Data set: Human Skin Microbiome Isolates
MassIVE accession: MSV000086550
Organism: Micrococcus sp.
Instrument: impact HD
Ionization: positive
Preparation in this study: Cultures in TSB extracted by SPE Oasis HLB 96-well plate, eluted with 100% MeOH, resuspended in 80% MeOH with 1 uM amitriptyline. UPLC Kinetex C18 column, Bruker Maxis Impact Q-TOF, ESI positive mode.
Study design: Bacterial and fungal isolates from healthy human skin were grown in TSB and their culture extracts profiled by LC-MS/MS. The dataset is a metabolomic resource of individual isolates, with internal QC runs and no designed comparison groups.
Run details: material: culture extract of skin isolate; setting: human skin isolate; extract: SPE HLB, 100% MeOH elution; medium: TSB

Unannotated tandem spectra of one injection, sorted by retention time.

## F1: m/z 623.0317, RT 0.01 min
m/z|Intensität
125.9648|35
247.9168|37
269.9229|59
287.9356|51
289.9312|82
290.9150|55
291.9261|51
311.9363|38
329.9482|44
331.9443|152
333.9395|46
351.9504|103
353.9470|47
373.9577|49
391.9683|41
393.9640|251
395.9600|47
413.9700|169
415.9660|153
455.9828|231
457.9785|72
475.9895|226
477.9850|399
478.9834|38
540.0041|1000
541.0071|96
558.0151|366
623.0316|788

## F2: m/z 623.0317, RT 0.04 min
m/z|Intensität
125.9643|39
269.9236|50
287.9354|44
289.9308|71
290.9150|43
291.9264|35
311.9366|39
329.9480|44
331.9435|129
333.9395|44
351.9510|96
353.9461|46
373.9552|43
391.9675|40
393.9633|258
395.9604|48
413.9704|162
415.9657|150
455.9818|208
457.9781|68
475.9892|243
477.9850|403
478.9830|39
540.0038|1000
541.0054|94
558.0147|329
623.0312|823

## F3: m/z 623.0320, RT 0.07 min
m/z|Intensität
125.9647|45
269.9227|48
274.9184|38
287.9346|44
289.9306|85
290.9139|43
291.9262|44
309.9403|35
311.9362|39
329.9472|42
331.9437|138
333.9386|40
351.9514|103
353.9461|56
373.9562|47
391.9678|40
393.9640|243
395.9605|45
413.9708|160
415.9667|140
455.9826|208
457.9783|56
475.9894|252
477.9852|408
540.0040|1000
541.0068|95
558.0148|334
623.0316|829

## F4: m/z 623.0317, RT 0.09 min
m/z|Intensität
125.9649|41
269.9236|45
287.9359|45
289.9305|80
290.9156|43
291.9265|53
329.9468|47
331.9436|130
333.9395|42
349.9555|36
351.9510|99
353.9465|47
373.9565|42
393.9636|252
395.9598|40
413.9707|153
415.9658|145
455.9827|212
457.9777|68
475.9901|244
477.9850|390
540.0042|1000
541.0063|89
558.0150|345
623.0319|842

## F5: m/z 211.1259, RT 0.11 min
m/z|Intensität
70.0297|753
72.0090|62
83.9839|41
86.0645|205
92.9881|36
98.0293|368
98.9920|34
104.9823|134
109.0587|46
113.0412|37
114.0629|323
116.9840|73
122.9960|175
125.0424|47
126.0505|42
127.0613|45
130.9747|66
132.9315|39
134.9998|76
137.0439|58
138.1023|638
139.1055|39
140.1166|76
148.9458|39
148.9889|85
153.0414|186
154.0507|1000
155.0568|60
155.1305|290
164.9587|96
166.1006|123
166.9628|41
167.1353|51
183.1281|331
194.1000|69
211.1255|948

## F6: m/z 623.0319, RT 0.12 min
m/z|Intensität
125.9649|38
269.9231|50
287.9356|50
289.9319|77
290.9155|47
291.9261|43
311.9362|41
329.9483|38
331.9441|114
333.9399|44
351.9500|98
353.9471|43
373.9566|53
393.9633|229
395.9593|45
413.9701|149
415.9662|142
455.9827|202
457.9772|64
475.9890|214
477.9853|378
478.9844|37
540.0040|1000
541.0065|91
558.0150|361
623.0318|834

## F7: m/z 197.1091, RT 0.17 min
m/z|Intensität
70.0301|412
70.9227|43
71.0326|30
72.0457|94
72.9017|98
88.9356|35
98.0296|288
98.9456|186
100.0457|140
102.9677|34
106.9781|28
109.0558|39
111.9983|101
114.9192|42
116.9561|46
120.9811|28
124.0849|496
124.9904|101
132.9329|398
136.9962|54
137.0456|36
141.1133|114
142.9303|71
148.9890|49
150.9444|263
152.0830|37
153.0423|228
153.1172|34
154.0505|1000
155.0560|65
155.9482|59
169.1119|312
177.0113|31
180.0774|36
195.0921|35
197.1092|262

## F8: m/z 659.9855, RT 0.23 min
m/z|Intensität
90.9464|92
104.9629|233
112.8667|67
119.9757|71
133.9970|76
149.9689|81
164.0079|160
172.9577|243
177.0394|131
186.9754|275
191.0569|1000
192.0551|59
200.0209|80
203.0338|61
207.0325|260
213.9886|135
219.0653|791
230.9221|126
232.9198|87
235.0390|61
240.9522|170
244.9411|105
246.8954|75
254.9673|295
256.9260|58
260.9094|64
268.9834|185
280.0791|66
281.9823|122
295.9961|144
327.0444|84
361.0337|170
365.0987|260
366.1018|60
382.0870|83
387.0790|70

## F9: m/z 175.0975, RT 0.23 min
m/z|Intensität
70.0301|1000
71.0323|44
97.0460|37
116.0418|111
118.0586|97
130.0719|128

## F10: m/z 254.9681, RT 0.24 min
m/z|Intensität
74.0624|66
96.0470|81
104.9616|89
110.0419|34
114.0590|34
123.0270|53
129.0763|51
140.0428|1000
141.0470|52
152.0653|35
154.0605|35
155.0581|111
160.0097|56
161.0123|34
162.0257|49
164.0082|47
167.0976|86
184.0511|36
186.8906|43
191.0607|34
194.1103|46
195.0927|190
196.0964|28
199.0874|72
223.0914|40
252.1558|32
253.1565|68

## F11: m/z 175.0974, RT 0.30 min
m/z|Intensität
70.0298|1000
84.0110|49
84.0480|157
102.0634|58
110.0419|95
111.9980|44
116.0422|128
130.0386|120
130.0711|102
135.0374|94
137.0427|67
158.0665|64
175.0986|42

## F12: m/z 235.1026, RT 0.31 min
m/z|Intensität
70.0303|44
81.0113|32
82.0193|86
83.0272|59
93.0134|61
95.0291|16
98.0293|13
110.0424|1000
111.0453|42
121.0119|39
121.0484|14
123.0280|15
125.0442|12
137.0454|31
138.0410|24
149.0468|33
153.0423|12
154.0500|53
162.0798|156
166.0389|50
190.0772|18
207.1051|78
217.0903|82
218.0760|13
235.1026|478

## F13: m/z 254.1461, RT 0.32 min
m/z|Intensität
70.0298|58
82.0309|10
84.0481|33
86.0646|15
97.0448|24
98.0293|160
110.0424|35
112.0565|26
122.0696|50
125.0439|277
126.0460|16
129.0751|23
150.0665|21
154.0510|19
166.1119|68
167.0957|584
168.0989|43
177.0812|15
185.0846|10
194.1089|231
195.0933|1000
196.0966|69
220.0898|24
237.1176|19
254.1464|109

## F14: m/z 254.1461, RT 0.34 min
m/z|Intensität
70.0301|39
97.0453|26
98.0294|143
112.0579|11
122.0691|46
125.0439|256
126.0473|11
150.0675|10
154.0501|23
166.1116|58
167.0958|525
168.0990|39
194.1090|192
195.0932|1000
196.0965|75
220.0909|23
237.1176|16
254.1460|111

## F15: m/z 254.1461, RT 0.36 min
m/z|Intensität
70.0301|41
97.0450|20
98.0295|136
122.0689|40
125.0441|252
126.0473|13
153.0429|10
154.0501|22
166.1115|48
167.0957|472
168.0990|35
194.1091|160
195.0932|1000
196.0967|73
220.0907|19
237.1183|17
254.1460|101

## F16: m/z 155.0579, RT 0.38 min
m/z|Intensität
65.0028|14
68.0142|15
70.0301|913
71.0342|22
80.0154|18
82.0318|667
82.9488|20
83.0362|24
83.9832|18
84.0493|15
85.0067|126
92.9891|47
93.0257|26
97.0452|34
98.0286|103
98.9897|15
99.0611|156
108.0515|29
110.0319|48
112.0011|44
112.0462|11
114.0142|30
121.0065|26
124.0483|13
125.0445|17
127.0593|435
128.0612|22
130.0379|17
136.0500|32
138.0301|24
153.0414|66
155.0578|1000

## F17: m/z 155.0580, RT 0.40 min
m/z|Intensität
67.0051|21
68.0145|10
69.0205|13
70.0300|758
71.0318|14
80.0159|27
82.0318|412
83.0398|40
83.9816|29
84.0488|12
85.0064|110
86.0119|16
92.9886|56
94.0328|11
95.0284|15
97.0465|17
98.0287|79
99.0362|10
99.0618|108
103.0249|10
110.0295|42
111.0626|13
111.9968|23
114.0141|32
122.0327|12
123.0341|10
125.0432|42
127.0599|452
128.0628|27
130.0379|15
130.9742|13
136.0524|12
137.0515|20
138.0314|24
153.0412|38
155.0577|1000

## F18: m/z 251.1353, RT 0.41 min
m/z|Intensität
70.0300|39
82.0197|10
83.0273|12
93.0131|12
95.0289|11
97.0453|13
98.0293|109
110.0423|197
122.0690|33
125.0439|215
126.0475|10
154.0499|23
166.0383|17
166.1115|22
167.0954|372
168.0982|19
178.1124|67
194.1089|93
195.0930|1000
196.0964|42
220.0907|12
223.1373|16
234.1066|11
237.1180|13
251.1346|35

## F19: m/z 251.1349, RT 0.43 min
m/z|Intensität
70.0300|43
82.0198|17
83.0274|19
86.0640|14
93.0132|18
95.0295|16
97.0454|11
98.0294|121
110.0423|259
122.0688|37
125.0439|245
154.0500|27
166.0386|19
166.1115|21
167.0955|366
168.0988|17
178.1125|79
194.1088|75
195.0931|1000
196.0963|43
223.1375|16
237.1181|13
251.1347|39

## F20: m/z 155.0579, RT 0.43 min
m/z|Intensität
70.0296|789
72.9019|48
80.0165|39
82.0324|564
82.9476|25
83.0387|51
83.9826|55
85.0070|184
92.9892|55
93.0259|23
95.0303|39
98.0278|47
98.9440|27
99.0612|131
108.0493|32
110.0307|55
111.9978|60
114.0136|28
122.0322|33
123.0265|68
124.0368|140
125.0452|40
127.0601|388
130.0383|35
137.0455|34
138.0320|25
148.9884|38
153.0401|33
155.0578|1000

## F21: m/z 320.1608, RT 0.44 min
m/z|Intensität
70.0295|28
84.0478|28
85.0070|32
91.0229|16
98.0291|154
100.0465|16
107.0199|113
110.0416|26
112.0576|23
115.0579|28
120.0532|29
121.0380|17
127.0598|47
129.0756|27
134.0343|62
135.0410|33
136.0498|125
137.0496|23
146.0359|44
155.0580|128
156.0594|24
163.0633|27
186.0724|17
188.0868|73
191.0620|15
215.0996|19
216.0839|175
217.0858|20
232.1275|15
233.1120|470
234.1153|56
260.1246|39
261.1088|1000
262.1117|114
303.1331|58
320.1600|175

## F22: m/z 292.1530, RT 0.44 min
m/z|Intensität
70.0301|66
84.0117|83
84.0480|190
85.0066|48
86.0638|26
91.0227|52
107.0199|384
108.0246|22
110.0425|83
112.0476|54
113.0075|39
115.0568|25
118.0377|19
119.0214|97
120.0528|231
125.0444|31
127.0597|45
129.0759|90
130.0599|30
135.0426|47
136.0502|1000
137.0535|89
146.0358|98
153.0423|28
155.0577|33
163.0647|28
169.0755|62
174.0314|21
181.0770|25
202.0665|65
202.1032|73
219.0576|19
247.0920|109
247.1277|76
248.0923|24
275.1247|143

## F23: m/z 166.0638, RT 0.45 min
m/z|Intensität
77.0046|51
79.0207|42
91.0226|105
93.0385|76
95.0181|25
102.0162|20
103.0243|939
104.0277|47
105.0155|21
107.0197|17
118.0373|21
119.0450|28
120.0531|1000
121.0565|53

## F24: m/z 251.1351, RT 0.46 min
m/z|Intensität
70.0300|31
82.0193|16
83.0275|15
86.0638|11
93.0133|14
95.0294|13
98.0295|90
110.0423|229
122.0688|29
125.0439|208
154.0501|21
166.0387|19
166.1113|15
167.0956|311
168.0988|13
178.1126|81
194.1087|57
195.0931|1000
196.0966|42
223.1378|17
234.1067|11
251.1348|42

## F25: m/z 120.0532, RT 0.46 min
m/z|Intensität
77.0046|353
91.0223|517
95.0176|184
102.0172|101
103.0244|1000
104.0286|46
105.0168|61
118.0374|55
120.0523|141

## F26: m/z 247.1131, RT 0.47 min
m/z|Intensität
70.0302|60
72.0464|50
81.0114|23
82.0195|28
83.0275|41
84.0115|182
84.0478|43
86.0631|36
93.0131|41
95.0290|32
98.0291|14
110.0422|538
118.0583|14
120.0540|21
122.0442|21
125.0439|581
126.0475|23
129.0755|16
130.0232|28
130.9762|24
137.0817|15
138.0392|14
150.0415|15
153.0434|20
153.0784|140
154.0484|15
156.0793|57
166.0392|14
178.1120|120
181.0762|1000
182.0798|65
183.0829|15
184.0762|117
219.1057|20
223.1361|22
245.0850|19

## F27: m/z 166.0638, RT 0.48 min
m/z|Intensität
77.0047|59
79.0208|54
91.0227|113
93.0388|85
95.0182|28
102.0162|22
103.0244|980
104.0278|55
105.0150|26
107.0202|14
118.0370|23
119.0453|30
120.0532|1000
121.0568|53

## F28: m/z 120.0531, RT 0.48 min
m/z|Intensität
77.0047|307
91.0223|398
92.0271|62
95.0181|185
102.0152|95
103.0245|1000
104.0266|100
105.0143|81
118.0375|54
120.0543|139

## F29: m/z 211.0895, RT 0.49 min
m/z|Intensität
68.0143|110
70.0301|340
84.0108|27
86.0275|298
91.0221|40
92.0172|31
94.0339|41
96.0129|34
98.0295|773
99.0330|32
114.0265|828
114.0624|25
115.0298|24
117.0289|25
118.0371|120
120.0173|74
125.0454|24
132.0180|51
134.0337|70
136.0498|27
137.0824|24
138.1018|42
146.0358|266
147.0388|24
149.0834|23
152.0470|23
154.0510|48
155.0579|26
165.0798|145
167.0949|38
168.0340|73
170.0502|42
174.0338|44
183.1275|27
193.0766|64
211.0894|1000

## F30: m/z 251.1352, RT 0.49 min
m/z|Intensität
70.0302|36
81.0111|11
82.0197|17
83.0273|22
84.0481|15
86.0644|19
93.0132|21
95.0289|17
98.0295|90
110.0422|321
111.0445|15
122.0692|27
125.0440|196
130.9755|14
136.0502|15
138.0400|10
148.9866|11
154.0498|24
166.0384|27
166.1113|11
167.0955|313
168.0986|14
178.1125|104
190.1133|10
193.0776|11
194.1091|58
195.0932|1000
196.0969|39
223.1374|24
234.1070|14
237.1168|10
251.1350|53

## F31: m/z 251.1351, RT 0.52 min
m/z|Intensität
70.0300|41
82.0189|13
83.0277|12
84.0480|35
91.0217|12
95.0305|16
97.0460|17
98.0292|113
98.9447|15
103.0243|13
107.0207|18
110.0423|235
116.0422|11
120.0518|26
121.0382|18
122.0696|24
125.0442|205
126.0471|14
129.0759|25
130.9757|53
136.0511|30
137.0201|15
148.9881|49
154.0494|30
166.1105|26
166.9997|16
167.0955|313
168.0996|15
178.1131|58
191.0013|17
193.0773|14
194.1087|68
195.0930|1000
196.0959|38
223.1375|15
251.1346|35

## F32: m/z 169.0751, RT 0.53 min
m/z|Intensität
68.0145|31
70.0302|1000
71.0322|31
72.0099|173
77.0061|22
78.0082|36
79.0204|25
80.0229|17
91.0226|29
92.0256|31
93.0385|23
94.0410|23
95.0286|16
96.0231|13
96.0497|228
98.0295|277
103.0241|155
104.0280|439
105.0146|14
105.0336|16
113.0046|15
113.0787|19
119.0397|15
120.0530|151
121.0565|363
123.0658|12
124.0486|95
125.0805|19
134.0341|81
139.0608|15
141.0768|99
152.0469|64
153.0429|19
154.0484|58
167.0584|51
169.0749|506

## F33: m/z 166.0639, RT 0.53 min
m/z|Intensität
70.0301|55
72.0093|11
77.0045|49
79.0206|41
91.0226|108
93.0384|77
95.0179|29
96.0501|12
98.0292|17
102.0161|25
103.0242|927
104.0277|44
105.0155|22
107.0194|13
118.0376|21
119.0451|26
120.0531|1000
121.0567|45
164.0705|19

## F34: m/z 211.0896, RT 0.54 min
m/z|Intensität
68.0137|94
70.0300|302
84.0106|38
86.0277|344
91.0226|42
92.0185|19
94.0343|27
96.0134|26
98.0296|775
99.0317|25
110.0401|20
114.0265|831
114.0634|36
115.0290|26
115.0575|21
116.9849|20
118.0368|87
120.0172|74
122.9953|24
124.0480|34
128.0221|21
132.0188|62
134.0349|26
138.1016|61
146.0349|146
152.0479|48
154.0508|97
155.0570|19
165.0789|23
167.0961|33
168.0341|101
170.0490|42
174.0341|25
183.1280|23
186.0467|29
211.0895|1000

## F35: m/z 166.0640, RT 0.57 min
m/z|Intensität
68.0139|17
70.0298|426
72.0098|125
77.0044|85
79.0208|36
91.0227|129
93.0377|75
94.0326|15
95.0178|59
96.0492|106
98.0298|143
102.0170|26
103.0241|990
104.0282|59
105.0165|22
107.0194|27
118.0368|44
119.0432|30
120.0183|19
120.0532|1000
121.0241|51
121.0569|45
122.0290|32
124.0477|40
133.0491|15
139.0630|18
141.0767|75
146.9485|17
148.0389|23
149.0448|19
152.0099|57
152.0458|32
153.0431|16
154.0511|26
162.0548|28
164.0704|167

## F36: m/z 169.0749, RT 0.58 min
m/z|Intensität
68.0148|20
69.0220|14
70.0301|1000
71.0335|22
72.0093|211
73.0126|12
96.0168|13
96.0498|254
97.0100|11
97.0532|14
98.0294|292
106.0354|14
108.0384|12
113.0812|21
115.0259|12
121.0517|28
123.0669|13
124.0485|73
125.0794|23
130.9750|11
133.0465|10
134.0339|105
139.0621|28
141.0776|82
151.0630|20
152.0466|76
153.0442|29
154.0502|47
167.0590|37
169.0746|472

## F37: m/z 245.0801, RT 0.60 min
m/z|Intensität
70.0305|160
83.0298|21
84.0116|79
84.0480|220
86.0637|50
91.0229|18
98.0293|29
98.9437|21
103.0238|26
110.0422|157
111.0630|45
111.9988|26
116.0434|20
120.0534|74
121.0369|21
122.0445|20
125.0439|422
126.0475|22
129.0751|79
136.0394|29
141.0407|92
149.0845|17
153.0397|16
153.0784|92
154.0489|60
155.0928|25
172.0912|26
175.0963|19
177.0796|40
181.0761|1000
182.0789|54
183.0907|72
197.0726|45
205.0788|72
209.0723|16
239.1334|20

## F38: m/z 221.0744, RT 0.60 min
m/z|Intensität
70.0293|99
84.0478|78
86.0642|60
91.0231|54
93.0397|40
98.9441|180
103.0243|260
104.0202|37
105.0405|41
107.0204|283
110.0419|135
112.0570|29
116.9576|80
118.0369|30
119.0221|37
120.0531|790
121.0564|73
129.0751|27
130.0388|885
130.9759|38
131.0412|53
132.0186|842
133.0200|74
134.9708|37
136.0505|48
141.0368|28
146.0362|31
148.0503|43
148.9865|40
156.0509|32
157.0527|333
158.0368|1000
159.0405|48
171.0536|25
175.0650|178
176.0484|24

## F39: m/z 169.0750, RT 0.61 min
m/z|Intensität
68.0133|59
70.0303|1000
72.0092|191
80.0155|53
95.0273|52
96.0498|253
98.0293|310
99.0265|29
106.0357|55
107.0326|63
108.0386|44
109.0475|54
110.0494|26
111.0240|29
115.0265|57
121.0480|95
122.0562|77
123.0596|41
124.0481|62
125.0450|34
130.0390|57
130.9754|24
133.0490|78
134.0359|253
135.0636|22
139.0602|47
141.0764|140
151.0633|51
152.0468|62
153.0457|29
154.0503|33
167.0584|42
169.0746|387

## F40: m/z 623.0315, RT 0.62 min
m/z|Intensität
269.9236|44
287.9354|37
289.9317|72
290.9140|42
291.9258|39
331.9442|131
351.9500|75
353.9480|48
373.9568|45
393.9633|228
395.9598|42
413.9702|140
415.9662|142
455.9825|195
457.9779|61
475.9889|216
477.9854|381
540.0034|1000
541.0059|86
558.0151|320
623.0307|837
